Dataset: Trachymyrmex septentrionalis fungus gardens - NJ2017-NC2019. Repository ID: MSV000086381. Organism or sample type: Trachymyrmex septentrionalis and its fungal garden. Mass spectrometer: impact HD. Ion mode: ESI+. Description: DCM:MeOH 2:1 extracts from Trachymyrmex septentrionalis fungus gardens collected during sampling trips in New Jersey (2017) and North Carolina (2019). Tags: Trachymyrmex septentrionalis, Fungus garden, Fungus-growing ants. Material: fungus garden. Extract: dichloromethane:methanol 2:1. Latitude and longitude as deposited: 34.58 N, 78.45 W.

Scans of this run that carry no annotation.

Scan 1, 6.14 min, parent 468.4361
mass: 81.032 85.028 95.053 102.058 121.071 123.087 139.010 149.105 157.075 159.090 212.213 311.283 312.285 328.310 329.313 368.345 369.310 369.346 370.351 421.308 451.318 465.286 465.386 466.395 466.528 468.436
Intensity: 3 3 2 15 4 6 3 2 3 2 3 76 14 16 4 100 2 29 4 3 3 3 2 3 3 50

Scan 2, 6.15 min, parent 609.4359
mass: 109.069 119.054 123.088 147.092 149.105 157.074 159.093 161.106 163.091 171.090 173.108 175.125 177.106 189.107 189.143 239.163 253.179 273.243 368.341 383.361 393.344 394.347 411.355 412.358 429.369 606.431 607.257 607.400
Intensity: 8 6 7 11 8 6 21 6 8 7 8 6 7 7 9 7 11 6 8 27 100 42 75 24 18 9 23 10

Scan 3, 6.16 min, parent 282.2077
mass: 93.022 106.033 134.068 135.072 210.108 211.115 224.126 282.208
Intensity: 2 2 87 9 13 18 2 100

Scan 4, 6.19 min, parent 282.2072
mass: 106.035 134.068 135.071 170.073 201.060 210.109 211.115 212.118 282.208
Intensity: 2 78 8 2 2 11 12 3 100

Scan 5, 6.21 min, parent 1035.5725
mass: 255.068 259.154 260.157 489.207 528.269 545.268 546.273 561.267 562.264 637.301 676.363 693.366 694.366 695.366 709.363 732.424 733.423 766.428 936.578 937.589 938.588 969.578 970.580 971.586 1002.576 1003.578 1004.581 1035.572
Intensity: 7 32 12 19 9 11 7 22 7 8 7 18 13 8 8 10 10 9 13 11 7 43 32 13 73 48 18 100

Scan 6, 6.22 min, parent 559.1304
mass: 177.031 219.160 223.044 224.042 225.024 226.041 227.029 266.050 281.034 283.035 284.993 285.999 286.989 287.996 299.052 300.052 301.046 301.197 311.283 355.059 356.055 357.060 358.060 359.057 373.089 556.492 557.403 559.129
Intensity: 3 2 8 2 6 2 3 2 2 3 3 2 2 3 5 2 5 2 3 4 2 9 4 2 2 2 3 100

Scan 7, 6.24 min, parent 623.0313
mass: 125.963 269.923 287.934 289.930 290.915 291.925 329.947 331.942 351.950 353.945 373.956 393.963 395.959 413.971 415.965 455.983 457.978 475.989 477.985 540.003 541.008 558.015 623.032
Intensity: 4 4 4 6 4 4 4 10 8 4 4 20 4 13 14 17 6 18 33 88 10 29 100

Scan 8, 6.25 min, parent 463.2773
mass: 95.053 131.018 147.091 355.215 356.219 373.226 463.277
Intensity: 1 1 1 40 10 2 100

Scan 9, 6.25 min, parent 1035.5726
mass: 255.067 259.153 260.157 341.110 475.190 489.206 506.215 528.268 545.268 561.267 562.271 637.300 693.365 694.371 709.358 732.426 733.424 765.422 766.424 936.575 937.584 969.576 970.580 971.586 1002.574 1003.577 1004.582 1035.572
Intensity: 11 24 18 10 7 26 7 13 10 25 9 9 15 15 12 8 9 8 12 10 9 40 36 16 71 44 15 100

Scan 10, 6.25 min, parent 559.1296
mass: 97.068 223.050 224.044 225.040 267.107 284.998 286.994 299.054 301.050 357.057 465.396 519.306 520.315 556.369 557.351 557.431 559.129
Intensity: 4 4 5 5 7 8 12 4 6 13 4 7 4 5 6 5 100

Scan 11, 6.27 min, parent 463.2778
mass: 95.052 131.017 159.092 355.215 356.218 357.225 373.225 461.324 463.277
Intensity: 1 1 1 37 12 2 1 1 100

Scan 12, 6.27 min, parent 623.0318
mass: 287.934 289.930 291.924 331.943 333.940 351.949 353.946 393.964 413.971 415.967 455.982 457.978 475.989 477.986 478.984 540.004 541.005 558.014 623.032
Intensity: 4 5 4 9 4 7 4 19 10 10 15 7 19 33 4 83 9 28 100

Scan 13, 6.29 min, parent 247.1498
mass: 107.028 124.057 148.060 149.065 165.089 189.091
Intensity: 8 100 40 6 11 7

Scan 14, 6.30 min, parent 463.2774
mass: 81.033 107.052 131.018 140.043 145.077 159.093 168.042 187.129 355.214 356.218 357.220 373.229 460.345 461.308 463.277
Intensity: 1 1 2 2 1 1 1 1 38 9 2 2 1 1 100

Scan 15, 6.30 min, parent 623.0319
mass: 289.929 329.948 331.942 351.950 353.947 393.962 413.971 415.964 455.983 457.979 475.990 477.985 540.003 541.007 558.014 623.032
Intensity: 4 4 8 6 4 14 11 12 13 4 17 30 82 9 24 100

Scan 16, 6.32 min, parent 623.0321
mass: 287.932 289.930 291.924 331.942 333.939 351.950 353.945 373.953 393.962 413.970 415.965 455.981 457.978 475.988 477.984 540.004 541.007 558.014 623.031
Intensity: 5 5 4 10 4 6 4 4 19 12 11 16 5 16 33 83 10 26 100

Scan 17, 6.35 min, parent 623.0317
mass: 269.922 289.929 311.937 329.947 331.943 333.939 351.949 352.937 353.945 373.957 393.963 411.974 413.971 415.966 455.982 457.978 475.990 477.985 540.004 541.007 558.014 623.032
Intensity: 4 7 4 4 12 4 9 4 6 4 20 4 13 14 18 6 20 37 94 9 30 100

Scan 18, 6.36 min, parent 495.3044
mass: 95.052 107.051 163.047 189.139 201.142 240.250 268.286 293.163 296.317 355.215 356.218 357.222 373.222 437.330 451.306 463.279 478.528 481.368 493.302 493.381 495.304
Intensity: 1 1 1 1 1 1 1 1 1 28 6 1 1 1 1 1 1 1 2 2 100

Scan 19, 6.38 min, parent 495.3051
mass: 95.051 109.069 161.106 191.160 240.253 268.287 269.285 272.280 291.180 296.318 355.215 356.218 357.219 373.226 463.278 478.531 492.318 493.282 493.340 493.385 495.305
Intensity: 1 1 1 1 3 2 1 1 1 1 34 8 1 2 2 1 1 1 2 3 100

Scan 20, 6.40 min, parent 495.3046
mass: 123.086 187.126 191.156 240.251 268.287 269.283 291.183 296.323 309.194 355.215 356.218 357.213 373.232 421.342 437.336 438.342 439.352 463.291 492.332 493.321 493.372 495.305
Intensity: 1 1 1 2 3 1 2 1 1 35 11 1 1 1 5 2 1 1 1 1 1 100

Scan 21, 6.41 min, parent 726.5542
mass: 121.070 131.058 133.074 137.107 145.073 159.090 184.051 193.173 245.211 246.214 247.228 257.210 258.214 259.153 272.244 274.239 275.223 276.230 292.248 322.260 528.474 529.478 546.485 547.491 551.503 552.504 708.537 723.464
Intensity: 10 12 15 11 16 13 29 13 35 11 10 56 10 15 22 100 66 18 34 11 24 18 33 12 18 10 11 10

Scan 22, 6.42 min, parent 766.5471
mass: 95.051 109.069 135.090 155.082 173.108 184.051 185.057 194.980 283.247 293.200 304.225 313.258 437.186 512.320 623.493 624.375 625.371 748.542 763.516 764.517 766.549
Intensity: 4 5 2 4 3 4 3 5 2 5 3 3 5 3 4 3 3 3 9 9 100

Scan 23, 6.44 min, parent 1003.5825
mass: 195.042 259.152 260.156 443.234 444.240 489.241 515.258 519.343 529.273 637.335 663.344 676.362 677.368 693.357 694.371 695.373 732.426 733.431 734.439 750.426 937.587 938.593 939.597 953.572 970.582 971.585 972.589 1003.582
Intensity: 6 34 9 6 4 8 9 4 15 5 4 4 8 7 13 5 6 9 9 6 35 21 9 5 62 46 14 100

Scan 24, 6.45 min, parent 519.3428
mass: 296.323 459.319 460.322 461.327 477.329 479.263 480.266 516.362 517.366 519.341
Intensity: 2 78 28 4 2 7 2 3 3 100

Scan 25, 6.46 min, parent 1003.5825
mass: 195.041 259.153 260.158 443.236 489.245 515.260 529.274 530.283 637.337 663.351 677.371 693.361 694.369 695.374 732.419 733.432 734.437 750.435 896.513 914.522 937.585 938.590 939.597 952.569 970.584 971.589 972.589 1003.584
Intensity: 5 31 12 9 9 11 18 5 6 7 11 6 17 6 5 9 13 7 5 5 37 27 10 5 70 51 14 100

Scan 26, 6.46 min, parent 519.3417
mass: 341.274 459.318 460.321 461.327 477.334 479.266 519.342
Intensity: 2 80 29 4 3 3 100

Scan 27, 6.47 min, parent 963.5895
mass: 203.084 209.100 209.137 219.084 219.155 237.095 238.097 257.140 259.154 260.158 265.165 275.149 293.162 323.171 379.240 380.249 453.244 597.333 615.348 616.357 637.412 669.395 671.417 672.421 673.421 907.523 961.568 963.592
Intensity: 4 8 4 17 21 57 7 3 95 16 4 7 34 5 16 4 5 3 14 5 5 4 100 44 14 5 4 28

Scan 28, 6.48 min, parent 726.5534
mass: 95.051 133.072 135.089 145.075 159.094 184.053 191.160 193.172 203.089 231.191 245.209 257.212 259.154 260.157 272.241 274.238 275.223 276.224 292.249 528.476 529.480 530.500 546.483 547.487 551.502 552.512 708.538 723.495
Intensity: 4 6 5 9 6 7 4 5 5 4 10 23 100 29 7 40 31 10 14 11 6 5 18 5 19 6 6 8

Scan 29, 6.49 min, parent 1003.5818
mass: 195.043 259.154 260.159 271.099 443.237 489.243 515.256 529.276 637.337 663.346 677.370 693.366 694.372 695.379 732.422 733.432 734.435 735.433 750.433 937.587 938.587 939.601 968.567 970.582 971.587 972.591 1001.574 1003.583
Intensity: 5 26 13 6 13 8 13 15 6 5 8 11 17 6 6 15 10 5 6 44 29 7 8 84 55 17 9 100

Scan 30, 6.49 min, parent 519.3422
mass: 296.320 459.318 460.322 461.327 477.325 479.269 480.268 485.319 517.349 519.342
Intensity: 2 78 28 5 2 4 2 2 6 100

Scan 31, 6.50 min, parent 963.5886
mass: 184.050 203.085 209.099 219.084 219.156 237.096 238.096 259.154 260.157 275.149 293.162 294.168 323.173 379.239 380.243 453.245 519.344 520.341 597.348 615.351 616.356 671.416 672.418 673.418 960.606 961.585 961.677 963.589
Intensity: 8 7 8 18 23 44 6 100 19 13 42 8 6 20 9 5 17 8 5 14 9 85 38 9 7 8 7 26

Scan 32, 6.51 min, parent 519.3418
mass: 268.284 459.318 460.322 461.330 517.353 517.406 519.342
Intensity: 3 99 31 5 4 2 100

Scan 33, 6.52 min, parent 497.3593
mass: 83.049 109.070 147.090 240.251 268.280 296.317 409.343 419.324 421.338 437.335 438.338 439.347 440.359 453.331 459.321 478.531 494.564 495.337 495.565
Intensity: 2 3 2 5 3 5 4 3 5 100 37 10 2 2 6 2 12 4 5

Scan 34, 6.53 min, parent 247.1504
mass: 83.023 107.028 124.057 125.061 148.061 165.090
Intensity: 7 11 100 11 28 9

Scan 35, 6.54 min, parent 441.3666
mass: 105.037 107.054 109.069 121.071 123.087 133.074 135.052 135.088 137.105 147.090 149.071 149.107 161.106 163.087 173.109 175.126 177.139 189.142 191.158 215.160 233.172 235.152 287.223 423.353 424.358 425.336 438.339 441.367
Intensity: 2 4 3 2 3 3 3 9 2 4 6 4 2 2 3 3 3 5 4 3 7 4 13 4 2 3 3 100

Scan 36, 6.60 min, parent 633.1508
mass: 73.009 223.045 224.048 225.043 227.023 284.996 285.997 286.993 299.046 300.050 301.045 317.201 333.192 355.058 356.065 357.060 358.058 359.017 359.049 360.021 361.020 371.091 372.092 373.094 630.275 630.422 631.447 633.150
Intensity: 2 8 5 4 2 5 3 7 5 3 5 3 2 9 7 16 4 3 3 4 3 2 2 4 3 3 4 100

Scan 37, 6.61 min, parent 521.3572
mass: 119.056 133.073 147.091 268.285 296.317 297.321 459.308 461.334 462.340 463.351 506.563 507.569 518.455 519.254 519.349 521.357
Intensity: 1 1 1 15 12 1 1 45 16 3 4 1 1 2 6 100

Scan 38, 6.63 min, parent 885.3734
mass: 91.020 119.055 120.060 377.046 441.367 442.369 443.375 455.097 495.126 515.241 571.163 575.264 611.201 649.212 650.215 651.215 689.245 690.246 691.251 729.275 730.276 767.292 768.296 769.297 807.324 808.326 809.332 885.372
Intensity: 6 62 4 8 56 29 6 7 8 3 7 11 3 27 10 4 29 11 3 7 3 55 31 7 37 23 5 100

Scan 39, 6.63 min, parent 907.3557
mass: 137.070 184.051 259.156 399.356 427.347 428.354 441.365 442.371 443.368 449.315 463.351 464.356 465.329 466.337 469.358 481.363 489.348 521.361 575.269 768.290 886.381 887.387 903.586 904.585 905.581 905.624 905.693 907.354
Intensity: 1 1 1 1 1 1 13 7 1 1 1 1 1 1 1 1 1 1 1 1 1 1 1 2 1 1 1 100

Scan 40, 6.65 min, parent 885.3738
mass: 91.019 119.055 120.059 357.117 377.048 441.368 442.372 455.098 495.132 515.240 571.162 575.262 576.262 611.198 649.210 650.218 689.244 690.248 691.250 729.277 730.278 767.293 768.294 769.296 807.325 808.329 809.334 885.373
Intensity: 7 62 5 3 9 25 11 5 9 4 6 13 4 5 25 10 36 14 4 7 3 57 31 7 37 23 5 100

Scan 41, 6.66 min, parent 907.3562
mass: 184.050 275.189 293.199 437.190 441.363 521.354 575.263 576.268 661.316 768.297 769.295 885.562 886.376 903.595 903.657 904.578 905.582 905.682 905.786 907.355
Intensity: 1 1 1 1 1 1 1 1 1 1 1 1 1 1 1 2 2 1 1 100

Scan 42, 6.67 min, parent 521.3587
mass: 80.911 95.051 211.073 268.284 269.286 272.278 282.298 293.194 296.319 297.326 300.318 313.265 352.380 439.349 459.318 461.334 462.338 481.330 490.364 506.559 507.567 518.385 519.356 519.399 521.357
Intensity: 3 2 3 20 5 2 2 2 23 3 2 3 2 2 3 24 12 3 2 6 3 2 9 6 100

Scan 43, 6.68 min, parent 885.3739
mass: 91.021 119.056 219.083 259.157 377.046 439.350 440.357 441.356 445.364 456.097 473.231 515.240 516.250 571.162 575.264 576.268 649.212 689.243 690.246 729.285 767.293 768.298 807.326 808.323 869.565 882.587 883.587 885.376
Intensity: 14 80 15 22 19 35 13 11 14 8 8 35 14 12 96 29 25 29 16 13 75 36 49 26 9 10 10 100

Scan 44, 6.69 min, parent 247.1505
mass: 124.057 148.060 149.062 165.089 206.120
Intensity: 100 21 6 12 3

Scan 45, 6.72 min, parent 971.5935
mass: 259.153 260.152 369.193 443.237 444.243 473.245 677.365 677.409 694.377 695.374 703.418 733.435 734.439 735.455 751.445 766.425 767.430 768.422 897.523 915.510 936.577 937.585 938.593 939.595 940.600 953.586 969.586 971.592
Intensity: 29 5 5 10 4 4 6 5 5 3 8 14 10 4 5 8 4 4 5 3 7 5 78 51 23 5 10 100

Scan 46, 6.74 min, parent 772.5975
mass: 93.035 131.057 135.088 145.074 155.116 184.051 245.209 247.226 257.211 274.238 275.222 276.227 280.248 282.265 292.250 293.246 300.277 301.279 310.263 364.310 392.346 556.505 557.513 574.519 575.521 592.528 593.532 594.533
Intensity: 5 7 6 11 8 8 10 12 25 37 62 10 17 12 60 11 100 17 14 9 6 14 7 50 20 37 15 7

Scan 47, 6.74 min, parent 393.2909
mass: 81.034 83.048 109.069 119.055 123.088 145.074 148.997 150.001 151.001 157.077 159.090 167.011 175.125 281.157 391.294 393.292
Intensity: 3 2 4 2 2 3 100 11 3 3 4 4 2 2 4 42

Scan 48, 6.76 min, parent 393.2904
mass: 81.035 83.050 93.037 95.052 107.054 109.070 121.070 123.087 148.997 149.106 150.000 159.090 161.112 163.123 167.008 175.124 189.142 193.062 205.175 281.158 391.238 391.292 393.290
Intensity: 2 3 3 3 3 6 3 3 100 2 12 5 4 3 3 2 2 2 2 4 3 8 35

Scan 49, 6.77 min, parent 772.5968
mass: 105.038 121.071 131.058 145.074 155.117 184.050 245.209 247.226 257.213 258.211 274.240 275.223 276.227 280.249 282.265 292.250 293.239 300.277 301.282 310.264 364.313 392.348 410.359 556.508 574.518 575.520 592.529 593.537
Intensity: 7 8 15 12 8 15 9 18 20 6 25 46 11 19 13 55 16 100 24 13 10 6 8 14 49 19 42 21

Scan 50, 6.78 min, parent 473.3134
mass: 106.018 249.052 250.057 305.118 306.121 307.124 361.183 362.187 363.187 417.248 418.249 471.341 473.319
Intensity: 5 32 5 62 10 2 100 26 4 16 5 4 2

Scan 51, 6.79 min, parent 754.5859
mass: 81.033 95.052 109.069 131.057 133.073 145.074 159.092 191.157 193.174 245.209 246.213 257.211 258.214 262.238 274.239 275.223 276.226 292.250 300.276 364.312 380.308 544.509 556.507 557.512 558.520 574.517 575.523 736.578
Intensity: 9 13 8 19 11 19 26 15 14 51 8 63 10 8 100 87 19 43 31 10 10 9 41 17 13 58 21 17
